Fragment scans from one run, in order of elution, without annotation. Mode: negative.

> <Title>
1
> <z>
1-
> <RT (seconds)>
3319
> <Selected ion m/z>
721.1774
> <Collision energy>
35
mz=677.0667 int=100
mz=623.2169 int=5
mz=703.2554 int=3

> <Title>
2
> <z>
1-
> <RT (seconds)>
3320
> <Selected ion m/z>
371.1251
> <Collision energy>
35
mz=343.2735 int=100
mz=327.2166 int=40
mz=206.0289 int=27
mz=162.0658 int=8
mz=299.2242 int=7
mz=152.0431 int=6
mz=217.9745 int=5
mz=353.2383 int=4

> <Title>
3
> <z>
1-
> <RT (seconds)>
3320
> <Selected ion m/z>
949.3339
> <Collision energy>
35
mz=905.3005 int=100
mz=743.3616 int=70
mz=609.0984 int=42
mz=727.1502 int=40
mz=931.1912 int=21
mz=823.1840 int=20
mz=873.0888 int=18
mz=773.4209 int=18
mz=699.2366 int=18
mz=605.0047 int=18

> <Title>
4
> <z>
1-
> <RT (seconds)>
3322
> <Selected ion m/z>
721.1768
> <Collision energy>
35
mz=677.0734 int=100
mz=702.3580 int=3

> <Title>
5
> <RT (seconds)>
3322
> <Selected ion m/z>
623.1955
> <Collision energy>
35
mz=323.1069 int=100
mz=579.2091 int=89
mz=605.2366 int=59
mz=299.1329 int=55
mz=285.0970 int=44
mz=417.1649 int=38
mz=315.0920 int=34
mz=399.1259 int=19
mz=461.2576 int=9
mz=284.0680 int=9

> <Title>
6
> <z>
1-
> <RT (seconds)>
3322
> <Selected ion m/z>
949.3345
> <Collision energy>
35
mz=905.2838 int=100
mz=743.2277 int=70
mz=903.0795 int=30
mz=727.3801 int=26
mz=863.3880 int=23
mz=907.4654 int=22
mz=930.0080 int=20
mz=931.5233 int=18
mz=828.7372 int=17
mz=919.0074 int=17

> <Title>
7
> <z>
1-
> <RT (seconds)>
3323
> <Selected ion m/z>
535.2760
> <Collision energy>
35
mz=491.2573 int=100
mz=493.3665 int=52
mz=475.2191 int=40
mz=513.7455 int=28
mz=517.4030 int=28
mz=489.3495 int=22
mz=505.1885 int=18
mz=518.2914 int=14
mz=507.4220 int=13
mz=516.3815 int=11

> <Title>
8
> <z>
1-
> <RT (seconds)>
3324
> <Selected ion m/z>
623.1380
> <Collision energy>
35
mz=579.1929 int=100
mz=323.1343 int=97
mz=605.1367 int=63
mz=299.1226 int=56
mz=285.1810 int=50
mz=417.2413 int=44
mz=315.1431 int=26
mz=399.2800 int=20
mz=284.1440 int=10
mz=447.1672 int=9

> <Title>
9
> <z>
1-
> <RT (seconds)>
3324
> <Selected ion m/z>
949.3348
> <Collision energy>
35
mz=905.4722 int=100
mz=931.5015 int=36
mz=615.5525 int=34
mz=679.3411 int=34
mz=833.2253 int=31
mz=587.1083 int=28
mz=862.5085 int=26
mz=873.4325 int=25
mz=727.3889 int=24
mz=305.9491 int=21

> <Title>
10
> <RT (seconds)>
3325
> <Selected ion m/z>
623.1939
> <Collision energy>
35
mz=579.1917 int=100
mz=323.1287 int=86
mz=605.2534 int=56
mz=299.0952 int=54
mz=417.1914 int=43
mz=285.1614 int=42
mz=315.0974 int=26
mz=399.1692 int=18
mz=447.1226 int=10
mz=284.0601 int=9

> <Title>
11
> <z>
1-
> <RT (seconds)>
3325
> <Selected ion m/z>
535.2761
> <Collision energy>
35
mz=491.3109 int=100
mz=475.3055 int=48
mz=492.2411 int=37
mz=489.3199 int=34
mz=449.2216 int=25
mz=271.1578 int=23
mz=505.2946 int=22
mz=302.1578 int=20
mz=406.9987 int=18
mz=493.2626 int=13

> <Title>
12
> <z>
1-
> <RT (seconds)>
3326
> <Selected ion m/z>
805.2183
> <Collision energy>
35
mz=761.3616 int=100
mz=760.7221 int=4
mz=787.2916 int=3

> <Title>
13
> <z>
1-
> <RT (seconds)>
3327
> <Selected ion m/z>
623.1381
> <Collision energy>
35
mz=579.1613 int=100
mz=323.1651 int=94
mz=605.0997 int=58
mz=299.0711 int=50
mz=285.1837 int=44
mz=417.2640 int=43
mz=315.1605 int=19
mz=399.1399 int=19
mz=447.2365 int=10
mz=284.1304 int=9

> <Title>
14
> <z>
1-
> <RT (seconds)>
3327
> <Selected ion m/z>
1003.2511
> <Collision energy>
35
mz=959.4016 int=100
mz=958.6447 int=38
mz=985.4091 int=33
mz=887.3937 int=31
mz=908.0524 int=21
mz=914.6771 int=19
mz=980.6974 int=19
mz=941.3861 int=19
mz=827.4146 int=13
mz=884.3950 int=13

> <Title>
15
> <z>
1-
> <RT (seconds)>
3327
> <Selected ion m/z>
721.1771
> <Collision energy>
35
mz=678.2476 int=100
mz=677.5340 int=90
mz=703.2158 int=17
mz=676.3355 int=9
mz=546.8575 int=7
mz=599.0982 int=6
mz=689.3809 int=5
mz=679.0590 int=5
mz=635.4380 int=5
mz=671.3359 int=4

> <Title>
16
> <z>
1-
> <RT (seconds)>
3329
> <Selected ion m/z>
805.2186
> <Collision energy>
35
mz=761.1824 int=100

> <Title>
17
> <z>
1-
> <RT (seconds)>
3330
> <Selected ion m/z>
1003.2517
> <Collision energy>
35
mz=959.4006 int=100
mz=915.5442 int=28
mz=694.2646 int=28
mz=985.2070 int=27
mz=942.4702 int=21
mz=925.4290 int=19
mz=658.9340 int=13
mz=917.5386 int=12
mz=360.1461 int=11
mz=869.3566 int=11

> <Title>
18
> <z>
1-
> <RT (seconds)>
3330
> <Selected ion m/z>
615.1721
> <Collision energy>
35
mz=427.2417 int=100
mz=469.1700 int=84
mz=471.0958 int=42
mz=509.2730 int=32
mz=425.2093 int=26
mz=571.2878 int=20
mz=307.2072 int=12
mz=597.3047 int=7
mz=553.1039 int=5
mz=513.1766 int=5

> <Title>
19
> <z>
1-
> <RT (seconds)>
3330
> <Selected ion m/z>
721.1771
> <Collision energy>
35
mz=678.1179 int=100
mz=677.0909 int=37
mz=703.2538 int=6
mz=367.0729 int=6
mz=564.3514 int=5
mz=700.3268 int=4
mz=565.1423 int=4
mz=589.4508 int=4
mz=690.4844 int=3

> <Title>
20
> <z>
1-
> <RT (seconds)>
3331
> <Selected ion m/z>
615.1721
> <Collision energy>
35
mz=427.1828 int=100
mz=469.2263 int=96
mz=471.1493 int=34
mz=509.2267 int=29
mz=425.2315 int=24
mz=571.2313 int=21
mz=307.1608 int=13
mz=513.1560 int=6
mz=349.1485 int=6
mz=451.2230 int=4

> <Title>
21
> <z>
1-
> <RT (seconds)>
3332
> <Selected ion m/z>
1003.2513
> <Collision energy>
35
mz=985.5459 int=100
mz=959.1492 int=99
mz=605.1790 int=82
mz=603.9307 int=71
mz=955.1489 int=62
mz=757.0950 int=48
mz=897.2823 int=44
mz=823.3589 int=43
mz=695.4609 int=41
mz=917.5315 int=40

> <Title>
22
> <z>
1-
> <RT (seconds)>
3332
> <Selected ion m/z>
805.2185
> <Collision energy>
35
mz=761.2141 int=100

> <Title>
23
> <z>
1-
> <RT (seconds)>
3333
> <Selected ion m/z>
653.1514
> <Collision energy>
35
mz=323.0840 int=100
mz=315.1387 int=54
mz=329.1414 int=42
mz=300.1767 int=13
mz=314.0836 int=12
mz=477.3311 int=11
mz=299.0715 int=5
mz=507.3003 int=5
mz=509.0305 int=4
mz=271.1091 int=4

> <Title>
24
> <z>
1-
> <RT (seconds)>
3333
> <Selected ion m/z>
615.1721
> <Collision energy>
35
mz=428.1935 int=100
mz=470.2001 int=87
mz=510.2610 int=38
mz=469.3306 int=35
mz=472.1223 int=35
mz=427.2311 int=35
mz=426.1508 int=25
mz=572.1635 int=18
mz=425.1513 int=12
mz=471.1728 int=10

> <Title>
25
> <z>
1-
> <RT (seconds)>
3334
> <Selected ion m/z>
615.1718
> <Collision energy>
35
mz=427.2281 int=100
mz=469.2133 int=85
mz=471.1719 int=40
mz=509.2900 int=33
mz=425.1230 int=22
mz=571.1113 int=15
mz=307.1668 int=13
mz=513.1340 int=6
mz=349.1556 int=5
mz=553.1832 int=5

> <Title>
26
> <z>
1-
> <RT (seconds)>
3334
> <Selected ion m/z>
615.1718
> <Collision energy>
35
mz=470.2148 int=100
mz=428.2713 int=95
mz=427.2977 int=47
mz=472.2137 int=42
mz=469.3047 int=38
mz=510.3388 int=34
mz=426.1769 int=25
mz=471.2583 int=18
mz=425.1708 int=14
mz=572.2084 int=13

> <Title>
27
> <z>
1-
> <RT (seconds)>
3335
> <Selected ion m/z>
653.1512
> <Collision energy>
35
mz=323.1123 int=100
mz=315.1104 int=55
mz=329.0826 int=47
mz=300.0974 int=12
mz=477.1724 int=11
mz=314.0772 int=9
mz=507.4235 int=5
mz=299.1136 int=4
mz=491.1224 int=4
mz=609.3043 int=4

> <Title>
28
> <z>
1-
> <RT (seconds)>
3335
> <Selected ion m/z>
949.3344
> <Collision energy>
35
mz=906.4782 int=100
mz=816.2881 int=66
mz=679.2958 int=22
mz=932.5450 int=21
mz=796.4586 int=20
mz=774.7267 int=19
mz=815.5301 int=15
mz=891.6959 int=15
mz=914.1515 int=14
mz=333.1759 int=13

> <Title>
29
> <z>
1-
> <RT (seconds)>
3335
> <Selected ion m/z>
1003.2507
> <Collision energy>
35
mz=564.2869 int=100
mz=918.3798 int=87
mz=968.1405 int=84
mz=960.0736 int=72
mz=757.4499 int=71
mz=972.0272 int=67
mz=827.9460 int=63
mz=985.5414 int=56
mz=889.3497 int=51
mz=849.5245 int=49

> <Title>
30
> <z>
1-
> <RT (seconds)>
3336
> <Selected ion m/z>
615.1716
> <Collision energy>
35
mz=470.1755 int=100
mz=428.1545 int=92
mz=427.2626 int=43
mz=469.1492 int=40
mz=510.2501 int=34
mz=472.1553 int=30
mz=471.2989 int=22
mz=426.1749 int=21
mz=572.2169 int=16
mz=425.1656 int=13

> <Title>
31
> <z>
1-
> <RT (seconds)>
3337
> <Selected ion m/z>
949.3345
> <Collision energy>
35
mz=906.3367 int=100
mz=815.9810 int=23
mz=744.3746 int=22
mz=932.3978 int=19
mz=427.1911 int=12
mz=308.2375 int=8
mz=563.2766 int=8
mz=918.4526 int=7
mz=743.3693 int=6
mz=336.3638 int=5

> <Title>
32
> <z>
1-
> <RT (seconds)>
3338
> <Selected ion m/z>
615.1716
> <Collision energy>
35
mz=471.2172 int=100
mz=473.1155 int=86
mz=429.2804 int=61
mz=599.3451 int=51
mz=470.2791 int=37
mz=427.2136 int=35
mz=428.2877 int=33
mz=515.2581 int=31
mz=511.2242 int=28
mz=573.1251 int=23

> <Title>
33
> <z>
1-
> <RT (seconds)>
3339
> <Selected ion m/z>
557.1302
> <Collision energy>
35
mz=513.1057 int=100
mz=471.1987 int=6
mz=349.2502 int=4

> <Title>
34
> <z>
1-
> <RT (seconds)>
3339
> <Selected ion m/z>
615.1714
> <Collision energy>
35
mz=471.1505 int=100
mz=473.2591 int=81
mz=429.2254 int=68
mz=599.2164 int=37
mz=515.1873 int=35
mz=428.3050 int=32
mz=427.1807 int=32
mz=511.2559 int=30
mz=470.1666 int=23
mz=573.1591 int=19

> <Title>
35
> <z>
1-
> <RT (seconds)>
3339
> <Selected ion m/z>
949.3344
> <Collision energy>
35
mz=906.2429 int=100
mz=744.3094 int=39
mz=816.3027 int=32
mz=932.3469 int=25
mz=680.3411 int=24
mz=815.6779 int=22
mz=866.3022 int=20
mz=888.3342 int=20
mz=743.1443 int=18
mz=757.5318 int=18

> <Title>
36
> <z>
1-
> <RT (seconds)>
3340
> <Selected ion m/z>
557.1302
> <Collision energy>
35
mz=513.0041 int=100
mz=514.1555 int=33
mz=457.3685 int=8
mz=469.1730 int=7
mz=539.4924 int=6
mz=439.3533 int=5
mz=162.9372 int=4
mz=287.2828 int=4
mz=472.2730 int=3

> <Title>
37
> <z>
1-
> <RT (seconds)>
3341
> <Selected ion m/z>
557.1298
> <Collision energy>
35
mz=513.0685 int=100
mz=471.1063 int=5
mz=349.2041 int=3

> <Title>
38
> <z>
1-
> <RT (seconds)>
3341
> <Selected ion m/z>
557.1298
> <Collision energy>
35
mz=513.0259 int=100
mz=514.1440 int=12
mz=471.0486 int=3

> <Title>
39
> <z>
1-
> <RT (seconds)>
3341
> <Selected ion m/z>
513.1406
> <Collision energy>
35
mz=349.1367 int=100
mz=163.0567 int=65
mz=469.2341 int=56
mz=325.2072 int=7

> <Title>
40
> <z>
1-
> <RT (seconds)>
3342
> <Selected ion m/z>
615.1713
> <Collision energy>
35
mz=471.2291 int=100
mz=473.1749 int=84
mz=429.2804 int=65
mz=511.1164 int=35
mz=427.2100 int=32
mz=515.1991 int=31
mz=470.2334 int=28
mz=428.2431 int=28
mz=573.2287 int=21
mz=469.1649 int=20

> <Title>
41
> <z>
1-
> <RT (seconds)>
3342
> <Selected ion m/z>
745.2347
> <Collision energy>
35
mz=545.1340 int=100
mz=269.0656 int=41
mz=563.2538 int=13
mz=475.2007 int=10

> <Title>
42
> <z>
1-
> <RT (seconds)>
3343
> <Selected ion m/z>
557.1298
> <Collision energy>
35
mz=513.0895 int=100
mz=471.1842 int=3
mz=514.2603 int=3

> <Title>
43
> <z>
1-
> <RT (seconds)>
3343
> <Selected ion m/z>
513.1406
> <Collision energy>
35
mz=349.1826 int=100
mz=469.1296 int=66
mz=162.9864 int=63
mz=325.2422 int=5

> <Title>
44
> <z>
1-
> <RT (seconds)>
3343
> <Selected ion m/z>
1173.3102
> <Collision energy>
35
mz=997.3977 int=100
mz=1141.2269 int=63
mz=739.5485 int=58
mz=993.5737 int=55
mz=976.7938 int=47
mz=1128.7483 int=35
mz=1011.4622 int=35
mz=1075.6337 int=26
mz=1137.2874 int=19

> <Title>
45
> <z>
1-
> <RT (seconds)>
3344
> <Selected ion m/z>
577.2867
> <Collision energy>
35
mz=415.3567 int=100
mz=373.2403 int=84
mz=559.3511 int=44
mz=399.2707 int=36
mz=533.4702 int=33
mz=277.3462 int=28
mz=509.1190 int=25
mz=445.3497 int=24
mz=515.8557 int=23
mz=535.3996 int=23

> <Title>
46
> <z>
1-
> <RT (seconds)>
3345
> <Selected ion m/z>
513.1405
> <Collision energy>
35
mz=349.1032 int=100
mz=163.0047 int=68
mz=469.2261 int=66
mz=325.1528 int=4

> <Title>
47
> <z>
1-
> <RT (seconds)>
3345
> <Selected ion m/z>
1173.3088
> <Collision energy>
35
mz=1011.7369 int=100
mz=1042.7865 int=88
mz=404.2877 int=56
mz=902.1396 int=46
mz=1113.4062 int=42
mz=847.3136 int=38
mz=1155.2615 int=27
mz=1009.4523 int=22
mz=967.2076 int=18
mz=384.8505 int=15

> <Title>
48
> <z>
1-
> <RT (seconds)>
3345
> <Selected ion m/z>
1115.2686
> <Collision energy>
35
mz=1086.0574 int=100
mz=545.3763 int=55
mz=934.5945 int=38
mz=1053.8315 int=38
mz=1028.1775 int=31
mz=909.3519 int=27

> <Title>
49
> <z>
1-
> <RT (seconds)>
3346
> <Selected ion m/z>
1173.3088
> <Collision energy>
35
mz=1130.2787 int=100
mz=733.3967 int=79
mz=864.6312 int=58
mz=704.5433 int=56
mz=998.3735 int=52
mz=1072.3452 int=50
mz=1085.9861 int=50
mz=904.2922 int=46
mz=1043.6410 int=39
mz=1096.9897 int=39

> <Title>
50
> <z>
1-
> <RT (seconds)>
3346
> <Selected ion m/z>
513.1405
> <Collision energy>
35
mz=349.1369 int=100
mz=163.0544 int=83
mz=350.0906 int=66
mz=470.2324 int=55
mz=469.2118 int=45
mz=164.0390 int=22
mz=325.2296 int=5
mz=187.0240 int=5

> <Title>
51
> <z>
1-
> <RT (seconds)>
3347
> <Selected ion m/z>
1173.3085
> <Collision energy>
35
mz=551.6319 int=100
mz=1087.4094 int=93
mz=637.0687 int=83
mz=942.3181 int=82
mz=1041.2554 int=74
mz=801.5901 int=62
mz=1111.3884 int=60
mz=1011.5657 int=52
mz=997.5121 int=48
mz=597.5017 int=45

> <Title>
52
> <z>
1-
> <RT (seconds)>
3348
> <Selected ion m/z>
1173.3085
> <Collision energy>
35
mz=1129.8535 int=100
mz=773.1182 int=75
mz=1043.6594 int=56
mz=628.1888 int=54
mz=780.1035 int=38
mz=1055.9756 int=38
mz=1085.9413 int=31
mz=761.7303 int=20
mz=615.4938 int=19

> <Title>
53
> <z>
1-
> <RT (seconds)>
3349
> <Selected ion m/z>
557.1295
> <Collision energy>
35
mz=515.1841 int=100
mz=514.5718 int=19
mz=513.1041 int=3
mz=473.2842 int=3

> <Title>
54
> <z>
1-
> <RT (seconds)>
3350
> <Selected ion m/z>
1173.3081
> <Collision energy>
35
mz=1129.8298 int=100
mz=1156.3518 int=86
mz=880.4678 int=45
mz=1085.8744 int=41
mz=1100.5228 int=21
mz=1041.9602 int=16
mz=858.4193 int=13
mz=616.2194 int=12

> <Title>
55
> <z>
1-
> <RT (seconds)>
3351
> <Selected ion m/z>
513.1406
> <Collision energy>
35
mz=350.1639 int=100
mz=349.1290 int=98
mz=162.9586 int=96
mz=470.1970 int=88
mz=164.0956 int=33
mz=469.1944 int=32
mz=325.1286 int=7
mz=187.0513 int=5
mz=326.2170 int=4

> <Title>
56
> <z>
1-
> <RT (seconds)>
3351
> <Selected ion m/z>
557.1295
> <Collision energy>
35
mz=515.1215 int=100
mz=473.1898 int=3

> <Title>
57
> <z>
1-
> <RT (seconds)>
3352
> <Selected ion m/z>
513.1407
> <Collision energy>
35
mz=349.1425 int=100
mz=163.0050 int=86
mz=350.2051 int=80
mz=470.1834 int=72
mz=469.1537 int=37
mz=164.0990 int=30
mz=325.2050 int=6
mz=326.2084 int=4
mz=186.9296 int=3

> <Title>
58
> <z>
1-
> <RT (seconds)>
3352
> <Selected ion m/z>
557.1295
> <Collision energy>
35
mz=515.1379 int=100
mz=514.2167 int=8
mz=513.0837 int=4
mz=473.1940 int=3

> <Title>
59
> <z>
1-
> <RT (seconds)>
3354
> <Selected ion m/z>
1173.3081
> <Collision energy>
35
mz=1045.5734 int=100
mz=1131.6582 int=84
mz=1089.6898 int=56
mz=1139.5068 int=48
mz=1001.0596 int=37
mz=675.4039 int=28

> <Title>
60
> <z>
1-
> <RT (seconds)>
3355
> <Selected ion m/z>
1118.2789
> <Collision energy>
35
mz=955.7102 int=100
mz=679.7704 int=79
mz=723.6129 int=79
mz=504.1859 int=73
mz=1073.5150 int=53
mz=942.6962 int=37

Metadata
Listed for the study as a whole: Petroselinum crispum, blank sample
Acquired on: LTQ-FT (Thermo Fisher Scientific)
Run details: tissue: shoot; treatment: greenhouse grown, 34S labeled; organism: Petroselinum crispum; cultivar: Paramount
Study: LC-MS analysis of parsley
